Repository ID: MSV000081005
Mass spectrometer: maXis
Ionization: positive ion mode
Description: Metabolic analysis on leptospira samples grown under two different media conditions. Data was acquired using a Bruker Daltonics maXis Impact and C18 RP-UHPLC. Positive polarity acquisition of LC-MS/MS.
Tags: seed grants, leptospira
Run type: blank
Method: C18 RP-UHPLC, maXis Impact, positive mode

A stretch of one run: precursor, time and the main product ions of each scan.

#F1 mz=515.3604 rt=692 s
(515.3622, 100), (513.4183, 6), (469.3192, 5), (90.9784, 5), (512.4088, 4)

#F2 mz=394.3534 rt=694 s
(394.3542, 100), (322.2587, 15), (134.0984, 14), (379.3210, 8)

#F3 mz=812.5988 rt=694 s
(115.1140, 100), (173.1565, 96), (117.0922, 67), (87.0452, 32), (214.1613, 31), (175.1365, 28), (429.2856, 26), (231.2018, 25), (81.0320, 23)

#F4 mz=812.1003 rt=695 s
(173.1567, 100), (117.0927, 56), (115.1137, 49), (185.1396, 39), (87.0453, 36), (231.1984, 30), (233.1765, 27), (812.0895, 20), (175.1341, 17), (214.1566, 16), (203.1309, 16), (429.2896, 16), (371.2470, 13)

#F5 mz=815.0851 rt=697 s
(815.0834, 100), (173.1573, 19), (115.1129, 11), (231.2007, 6), (214.1600, 4), (185.1427, 4), (272.1996, 4), (813.1102, 4), (81.0322, 4), (200.1269, 3), (203.1308, 3), (117.0913, 3), (174.1584, 2), (226.9584, 2)

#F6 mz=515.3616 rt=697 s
(515.3614, 100), (513.4131, 11), (469.3163, 6), (411.2834, 5), (90.9776, 4)

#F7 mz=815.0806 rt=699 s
(815.0818, 100), (173.1567, 26), (115.1131, 14), (231.1998, 5), (369.2606, 4), (214.1621, 4), (243.1828, 4), (233.1803, 3), (174.1630, 3), (185.1395, 3), (117.0949, 3), (87.0436, 3), (311.2223, 2), (812.0838, 2), (203.1337, 2), (115.0785, 2)

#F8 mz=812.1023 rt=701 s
(173.1568, 100), (115.1133, 33), (231.2010, 28), (117.0928, 23), (214.1616, 21), (87.0457, 16), (371.2422, 14), (233.1785, 14), (174.1578, 9), (175.1365, 9), (185.1384, 9), (243.1825, 8), (81.0321, 7), (289.2382, 6), (429.2899, 6), (291.2201, 6), (812.1002, 6), (99.0828, 6), (487.3315, 5)

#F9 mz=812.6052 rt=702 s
(173.1555, 100), (115.1130, 44), (117.0939, 27), (214.1600, 21), (185.1389, 20), (175.1347, 17), (289.2427, 14), (174.1603, 12), (255.1604, 12), (231.2040, 10), (81.0329, 10), (87.0435, 9), (233.1757, 9), (429.2813, 9), (243.1771, 8), (99.0836, 6), (116.1173, 6), (485.3658, 6), (543.4031, 6), (145.0887, 6)

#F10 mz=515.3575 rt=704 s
(515.3597, 100), (513.4174, 10), (513.3666, 7), (469.3232, 6), (470.3229, 6), (107.9681, 4)

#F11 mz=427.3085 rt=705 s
(427.3065, 100), (425.3625, 5)

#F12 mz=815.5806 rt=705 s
(815.5772, 100), (173.1559, 33), (231.1957, 10), (87.0448, 9), (115.1150, 9), (185.1357, 7), (157.1306, 7), (200.1275, 7), (99.0820, 5)
